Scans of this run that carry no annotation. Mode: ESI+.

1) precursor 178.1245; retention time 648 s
strong (>30%): 178.1255
medium (5-30%): 119.0533 95.0848 159.0832 134.0743

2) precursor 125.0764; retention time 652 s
strong (>30%): 125.0769
medium (5-30%): 115.9572

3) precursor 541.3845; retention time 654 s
strong (>30%): 541.3880 539.3683
medium (5-30%): 300.2877 284.2967 539.3044 133.0903 270.2869 538.2781 219.1354 151.1708

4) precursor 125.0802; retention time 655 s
strong (>30%): 125.0812
medium (5-30%): 80.0509 116.9743

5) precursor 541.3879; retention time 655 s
strong (>30%): 541.3900 539.3715
medium (5-30%): 300.2887 318.2161 282.2841 317.2233 219.1482 525.3786 290.1908
weak (<5%): 217.1544

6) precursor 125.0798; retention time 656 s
strong (>30%): 83.0592 115.9590

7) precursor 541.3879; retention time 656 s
strong (>30%): 541.3879
medium (5-30%): 539.3718 300.2890 318.2174 525.3897 538.4142
weak (<5%): 319.2374 484.1973 161.1370 279.2321

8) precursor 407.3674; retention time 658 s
strong (>30%): 407.3621 109.0996 95.0853
medium (5-30%): 229.1977 189.1596 107.0819 173.1265 283.2392 241.1998 195.2025

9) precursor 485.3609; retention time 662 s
strong (>30%): 485.3583
medium (5-30%): 467.3565 483.3669 119.0880 471.3827 181.0257 259.2080 342.7120 482.3077 185.0895

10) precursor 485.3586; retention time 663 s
strong (>30%): 485.3614 483.3586
medium (5-30%): 482.3635 324.2787 133.1014 483.3033 139.0851 392.2755 439.4240 328.1229

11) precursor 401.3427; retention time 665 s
strong (>30%): 401.3450
medium (5-30%): 384.3308 184.0761 95.0832 399.2919 399.1927 383.3318 153.0204 217.1941 170.1896

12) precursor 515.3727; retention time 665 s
strong (>30%): 515.3666 513.3603
medium (5-30%): 513.3224 512.3656 158.1117 282.9814 235.1731 480.2762 261.1463 283.2437

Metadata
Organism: Mus musculus
Mass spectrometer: maXis
Preparation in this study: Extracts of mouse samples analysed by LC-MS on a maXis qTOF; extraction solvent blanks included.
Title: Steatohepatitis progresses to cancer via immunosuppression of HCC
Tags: HCC, NAFLD, NASH
